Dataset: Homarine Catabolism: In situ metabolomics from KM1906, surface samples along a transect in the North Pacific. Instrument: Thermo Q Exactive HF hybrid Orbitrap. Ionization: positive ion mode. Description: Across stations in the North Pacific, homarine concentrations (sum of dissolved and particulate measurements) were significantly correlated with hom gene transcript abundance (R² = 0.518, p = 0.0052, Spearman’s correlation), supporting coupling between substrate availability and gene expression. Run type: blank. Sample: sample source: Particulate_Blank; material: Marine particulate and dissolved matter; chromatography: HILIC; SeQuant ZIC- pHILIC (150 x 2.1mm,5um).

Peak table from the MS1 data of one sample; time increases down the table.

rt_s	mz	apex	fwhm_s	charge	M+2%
442	84.081	2.8e4	20	-	-
443	165.988	8.5e4	15	-	-
443	145.986	4.2e4	28	-	-
443	210.196	3.8e4	22	-	-
443	288.290	3.5e4	18	-	-
443	273.127	2.6e4	15	-	-
444	122.007	1.4e5	51	-	-
444	278.995	7.5e4	24	-	-
444	411.989	6.7e4	22	-	-
444	208.170	3.7e4	35	-	-
444	167.068	3.3e4	9	-	-
444	136.994	3.0e4	10	-	-
444	124.019	2.8e4	9	-	-
445	275.091	8.7e4	38	-	-
445	89.072	6.7e4	34	-	-
445	134.102	6.4e4	19	-	-
445	143.154	5.8e4	154	-	-
445	227.272	5.5e4	22	-	-
445	104.969	3.8e4	15	-	-
445	94.546	1.4e5	5	-	-
445	95.049	5.2e4	6	-	-
445	182.032	4.9e4	33	-	-
445	265.137	4.6e4	17	-	-
445	366.373	4.2e4	16	-	-
445	181.140	4.1e4	6	-	-
445	680.481	3.7e4	30	-	-
447	279.159	7.0e4	218	-	-
447	105.045	6.9e4	64	-	-
447	67.042	3.6e4	79	-	-
447	371.327	3.6e4	22	-	-
447	148.097	2.6e4	6	-	-
447	318.112	9.7e4	38	-	-
447	125.106	6.4e4	10	-	-
447	227.212	3.9e4	23	-	-
447	396.917	3.5e4	17	-	-
448	225.021	4.6e4	13	-	-
448	273.089	4.6e4	24	-	-
448	136.062	4.2e4	20	-	-
448	159.149	4.1e4	41	-	-
448	314.147	3.7e4	40	-	-
448	100.040	3.7e4	32	-	-
448	384.403	3.5e4	41	-	-
448	213.094	3.3e4	14	-	-
448	200.128	3.2e4	19	-	-
448	123.995	2.5e4	6	-	-
449	183.029	4.4e4	31	-	-
449	171.138	4.0e4	23	-	-
449	188.128	3.6e4	24	-	-
449	172.153	3.0e4	18	-	-
449	198.149	2.8e4	94	-	-
450	62.073	8.5e4	14	-	-
450	103.087	4.6e4	49	-	-
450	125.110	4.3e4	10	-	-
450	464.374	3.4e4	16	-	-
450	167.047	3.3e4	12	-	-
450	110.072	2.7e4	15	-	-
451	182.153	1.2e5	15	-	-
451	142.080	9.2e4	5	-	-
451	233.112	4.0e4	44	-	-
451	388.212	3.9e4	27	-	-
451	88.051	3.7e4	9	-	-
451	216.196	3.1e4	16	-	-
452	125.107	8.1e4	33	-	-
452	95.049	4.8e4	7	-	-
452	123.742	4.0e4	14	-	-
452	180.102	3.7e4	28	-	-
452	209.154	3.2e4	75	-	-
452	230.175	2.9e4	53	-	-
452	338.056	2.6e4	13	-	-
452	91.051	2.6e4	38	-	-
453	227.267	4.0e4	9	-	-
453	89.080	3.5e4	37	-	-
453	236.074	3.2e4	8	-	-
453	194.997	3.2e4	11	-	-
453	330.264	3.0e4	10	-	-
453	154.086	2.8e4	9	-	-
453	205.086	2.8e4	5	-	-
454	262.144	2.5e4	80	-	-
455	204.123	4.2e4	15	-	-
455	288.290	3.4e4	66	-	-
456	227.184	4.7e4	13	-	-
456	167.068	3.8e4	8	-	-
456	105.034	3.7e4	178	-	-
456	151.097	3.6e4	26	-	-
456	209.013	2.6e4	26	-	-
456	108.081	2.6e4	5	-	-
457	133.072	3.6e4	15	-	-
457	169.127	6.4e4	34	-	-
457	126.896	5.9e4	97	-	-
457	124.173	3.1e4	6	-	-
458	138.088	5.8e4	26	-	-
458	420.332	3.3e4	7	-	-
459	708.512	3.3e4	16	-	-
459	197.129	2.8e4	13	-	-
460	166.108	3.3e4	14	-	-
460	182.190	2.5e4	41	-	-
461	124.898	5.9e4	97	-	-
461	105.045	4.2e4	18	-	-
461	104.037	3.2e4	16	-	-
461	127.087	3.1e4	15	-	-
461	355.369	3.0e4	24	-	-
461	169.257	2.6e4	15	-	-
462	244.944	2.5e4	8	-	-
463	243.207	2.6e4	43	-	-
464	143.049	1.3e5	59	-	-
464	191.090	8.7e4	26	-	-
464	332.186	3.3e4	90	-	-
465	229.072	3.0e4	27	-	-
467	208.116	6.8e4	28	-	-
468	199.169	3.6e4	128	-	-
468	141.034	3.4e4	15	-	-
468	256.166	3.1e4	6	-	-
468	313.984	2.7e4	26	-	-
470	92.132	3.1e4	18	-	-
470	475.298	2.5e4	9	-	-
472	93.138	1.1e5	15	-	-
474	95.050	5.5e4	19	-	-
474	354.337	3.5e4	9	-	-
474	158.081	2.9e4	63	-	-
474	130.050	2.6e4	43	-	-
474	211.169	2.6e4	25	-	-
475	138.137	1.0e5	16	-	-
477	314.886	2.6e4	18	-	-
478	603.746	5.5e4	28	-	-
478	105.045	3.7e4	5	-	-
478	511.749	3.2e4	45	-	-
479	142.080	1.2e5	27	-	-
479	242.880	8.9e4	36	-	-
479	120.056	8.0e4	10	-	-
479	96.045	7.5e4	20	-	-
479	506.794	6.8e4	31	-	-
479	112.095	3.6e4	85	-	-
479	200.133	3.1e4	9	-	-
479	286.864	2.9e4	47	-	-
479	313.176	2.7e4	25	-	-
479	109.076	2.5e4	46	-	-
479	97.040	6.8e4	23	-	-
479	96.056	6.5e4	11	-	-
479	123.056	4.6e4	23	-	-
479	107.061	4.3e4	14	-	-
479	419.316	3.9e4	71	-	-
479	110.072	3.7e4	18	-	-
479	84.056	3.2e4	23	-	-
479	111.067	3.0e4	13	-	-
479	126.066	2.8e4	78	-	-
479	308.892	2.8e4	24	-	-
479	536.166	2.7e4	6	-	-
480	227.176	3.4e4	71	-	-
480	84.081	2.9e4	59	-	-
480	106.066	2.6e4	9	-	-
481	85.077	5.6e4	48	-	-
481	317.831	4.9e4	33	-	-
481	140.126	4.5e4	59	-	-
481	510.790	3.4e4	38	-	-
481	142.004	2.7e4	30	-	-
482	399.755	8.2e4	36	-	-
482	508.792	7.1e4	28	-	-
482	605.744	6.6e4	28	-	-
482	188.952	4.9e4	47	-	-
482	105.045	4.3e4	4	-	-
482	144.138	3.5e4	116	-	-
482	158.165	3.2e4	43	-	-
482	121.040	2.7e4	26	-	-
483	204.965	1.4e5	51	-	-
483	229.978	1.1e5	51	-	-
483	141.114	1.1e5	68	-	-
483	244.878	5.8e4	36	-	-
483	144.077	3.5e4	61	-	-
483	117.114	3.0e4	26	-	-
484	114.987	1.4e5	28	-	-
484	607.742	4.8e4	28	-	-
485	285.905	1.4e5	39	-	-
485	288.862	5.1e4	37	-	-
485	339.833	5.0e4	44	-	-
485	64.017	4.6e4	65	-	-
485	246.993	4.3e4	68	-	-
485	298.806	4.1e4	40	-	-
485	393.761	2.7e4	22	-	-
485	187.126	2.6e4	81	-	-
486	397.757	1.1e5	40	-	-
486	228.982	9.3e4	47	-	-
486	312.888	6.6e4	29	-	-
486	341.831	5.3e4	41	-	-
486	284.908	3.5e4	23	-	-
486	409.841	2.7e4	20	-	-
486	165.064	2.6e4	28	-	-
487	281.909	1.1e5	40	-	-
487	395.759	7.7e4	37	-	-
487	504.796	4.2e4	25	-	-
487	160.023	2.6e4	68	-	-
488	310.890	6.9e4	31	-	-
488	355.369	2.7e4	23	-	-
489	240.882	4.4e4	33	-	-
489	203.139	3.2e4	59	-	-
489	202.144	3.1e4	57	-	-
490	81.045	1.1e5	152	-	-
490	95.050	6.1e4	14	-	-
490	260.891	4.5e4	34	-	-
490	105.045	4.2e4	5	-	-
491	166.050	4.2e4	45	-	-
491	91.543	2.9e4	22	-	-
491	467.727	2.8e4	49	-	-
491	192.063	2.8e4	16	-	-
491	581.577	2.8e4	42	-	-
492	181.127	1.2e5	35	-	-
492	300.804	4.6e4	39	-	-
492	319.829	3.6e4	31	-	-
492	227.201	2.7e4	16	-	-
493	343.829	2.5e4	30	-	-
493	73.066	2.5e4	7	-	-
494	425.267	3.0e4	16	-	-
495	138.055	1.3e5	25	-	-
495	112.087	3.0e4	90	-	-
496	248.991	4.4e4	51	-	-
496	536.166	2.5e4	22	-	-
497	340.349	3.8e4	59	-	-
497	164.101	2.7e4	28	-	-
498	109.102	4.1e4	204	-	-
498	156.102	2.5e4	11	-	-
499	226.984	9.3e4	49	-	-
499	315.833	4.9e4	58	-	-
499	206.140	3.1e4	10	-	-
499	229.072	3.0e4	18	-	-
499	401.753	2.8e4	12	-	-
499	199.042	2.5e4	26	-	-
500	66.035	3.3e4	39	-	-
500	118.035	3.2e4	72	-	-
500	202.967	1.1e5	49	-	-
501	95.050	4.6e4	7	-	-
501	142.055	4.3e4	29	-	-
501	205.086	2.9e4	99	-	-
501	145.928	2.9e4	40	-	-
502	107.090	3.7e4	24	-	-
502	126.128	2.6e4	16	-	-
503	210.197	5.4e4	35	-	-
503	402.712	3.2e4	39	-	-
503	117.114	3.0e4	27	-	-
504	199.038	7.0e4	41	-	-
504	197.040	6.8e4	43	-	-
504	101.026	4.6e4	38	-	-
504	102.022	4.1e4	61	-	-
504	443.739	2.8e4	62	-	-
505	139.018	9.4e4	58	-	-
505	156.038	4.5e4	16	-	-
505	369.135	2.7e4	17	-	-
505	243.207	2.6e4	39	-	-
505	244.944	2.5e4	38	-	-
506	269.011	3.1e4	11	-	-
506	290.860	3.1e4	73	-	-
507	162.113	8.3e4	15	-	-
507	95.050	5.8e4	19	-	-
507	368.098	5.7e4	16	-	-
507	196.081	2.9e4	39	-	-
508	181.031	1.3e5	39	-	-
508	138.028	1.2e5	16	-	-
508	121.032	1.1e5	4	-	-
508	331.083	6.7e4	9	-	-
508	259.077	4.7e4	7	-	-
508	148.097	4.6e4	27	-	-
508	216.107	2.7e4	7	-	-
508	228.143	2.6e4	13	-	-
509	156.052	1.3e5	16	-	-
509	154.051	1.1e5	16	-	-
509	170.065	5.0e4	13	-	-
509	183.029	4.3e4	26	-	-
509	258.117	3.8e4	13	-	-
509	299.974	3.4e4	11	-	-
510	152.057	1.4e5	17	-	-
510	83.015	5.6e4	85	-	-
510	79.125	3.0e4	27	-	-
510	185.076	5.6e4	17	-	-
510	113.033	5.4e4	15	-	-
510	313.000	3.2e4	47	-	-
511	84.012	8.0e4	51	-	-
511	151.035	4.9e4	59	-	-
511	193.010	4.0e4	17	-	-
511	227.264	3.0e4	10	-	-
511	128.071	3.0e4	75	-	-
511	61.049	2.7e4	13	-	-
512	126.041	4.8e4	39	-	-
512	399.109	3.2e4	26	-	-
513	165.071	9.5e4	91	-	-
513	236.149	9.1e4	16	-	-
513	160.181	8.0e4	29	-	-
513	97.992	7.8e4	49	-	-
513	117.114	4.1e4	6	-	-
513	425.267	3.0e4	16	-	-
514	125.130	7.6e4	25	-	-
514	125.045	4.3e4	112	-	-
514	128.107	2.8e4	64	-	-
515	95.546	2.9e4	45	-	-
516	127.140	4.7e4	24	-	-
517	256.264	8.5e4	110	-	-
518	376.117	3.0e4	25	-	-
519	91.543	2.8e4	35	-	-
520	244.118	4.8e4	60	-	-
520	355.369	2.9e4	16	-	-
521	168.044	3.8e4	64	-	-
521	209.043	3.5e4	18	-	-
521	219.048	3.3e4	66	-	-
521	244.264	2.9e4	37	-	-
521	91.051	2.5e4	24	-	-
522	172.116	1.1e5	170	-	-
522	160.097	4.8e4	11	-	-
522	187.144	3.0e4	93	-	-
522	153.091	2.9e4	69	-	-
522	193.134	2.5e4	29	-	-
523	85.052	5.9e4	16	-	-
523	132.077	5.1e4	93	-	-
523	241.004	4.6e4	52	-	-
523	107.061	4.3e4	8	-	-
523	84.056	3.6e4	26	-	-
523	86.097	3.5e4	21	-	-
523	108.045	3.1e4	17	-	-
523	200.928	2.8e4	31	-	-
523	127.112	2.5e4	8	-	-
523	313.176	2.5e4	29	-	-
524	120.056	4.8e4	10	-	-
524	123.056	4.4e4	24	-	-
524	229.199	3.5e4	93	-	-
524	117.114	3.1e4	16	-	-
525	112.051	4.0e4	57	-	-
526	239.957	1.3e5	42	-	-
526	284.295	3.5e4	18	-	-
526	214.943	3.3e4	42	-	-
527	67.042	3.8e4	61	-	-
527	83.537	2.6e4	8	-	-
527	663.454	2.6e4	8	-	-
528	119.069	1.2e5	209	-	-
528	95.050	7.0e4	19	-	-
528	251.985	6.8e4	39	-	-
529	178.108	3.2e4	76	-	-
529	84.081	2.6e4	24	-	-
531	73.077	7.5e4	91	-	-
532	237.959	9.5e4	46	-	-
532	800.968	5.6e4	26	-	-
532	198.997	3.6e4	37	-	-
532	227.934	2.9e4	28	-	-
532	98.061	2.7e4	5	-	-
533	196.933	5.5e4	40	-	-
533	355.369	2.6e4	10	-	-
534	798.970	4.1e4	21	-	-
535	142.080	9.6e4	26	-	-
535	241.954	4.9e4	45	-	-
535	89.060	3.0e4	50	-	-
536	100.113	9.7e4	80	-	-
536	802.964	5.5e4	23	-	-
537	105.045	4.7e4	65	-	-
537	804.962	4.1e4	25	-	-
538	216.941	3.3e4	43	-	-
539	198.931	6.4e4	42	-	-
539	203.043	3.5e4	58	-	-
539	172.153	3.1e4	85	-	-
539	536.166	2.6e4	14	-	-
540	765.006	4.0e4	37	-	-
540	244.913	2.6e4	40	-	-
541	704.015	2.6e4	15	-	-
542	73.532	7.7e4	64	-	-
542	541.010	4.0e4	37	-	-
543	144.004	2.5e4	32	-	-
543	155.082	7.6e4	13	-	-
543	490.004	6.5e4	25	-	-
543	760.013	2.9e4	27	-	-
543	437.001	2.7e4	27	-	-
543	335.877	2.6e4	35	-	-
544	104.107	2.9e4	115	-	-
545	383.998	7.1e4	32	-	-
545	385.995	4.6e4	27	-	-
545	222.991	3.5e4	36	-	-
545	269.976	2.5e4	12	-	-
545	208.170	2.5e4	6	-	-
545	290.931	2.5e4	7	-	-
546	210.907	2.8e4	35	-	-
548	95.050	6.9e4	14	-	-
548	120.096	3.2e4	12	-	-
548	547.002	2.9e4	31	-	-
549	753.023	1.3e5	34	-	-
549	167.154	1.0e5	113	-	-
549	492.001	4.9e4	26	-	-
549	545.005	4.6e4	37	-	-
549	103.087	3.5e4	7	-	-
549	751.026	3.3e4	32	-	-
549	227.258	2.8e4	11	-	-
549	128.107	2.5e4	34	-	-
550	575.035	6.4e4	8	-	-
550	543.008	6.4e4	30	-	-
550	488.007	5.0e4	38	-	-
550	333.880	3.7e4	46	-	-
550	380.003	3.6e4	32	-	-
550	93.045	3.0e4	106	-	-
550	435.004	3.0e4	21	-	-
550	114.055	2.6e4	8	-	-
550	756.018	2.6e4	29	-	-
550	425.267	2.6e4	12	-	-
551	763.009	1.1e5	33	-	-
551	76.103	9.8e4	12	-	-
551	573.037	4.6e4	12	-	-
551	220.993	2.9e4	21	-	-
551	203.139	2.7e4	29	-	-
551	83.038	2.6e4	30	-	-
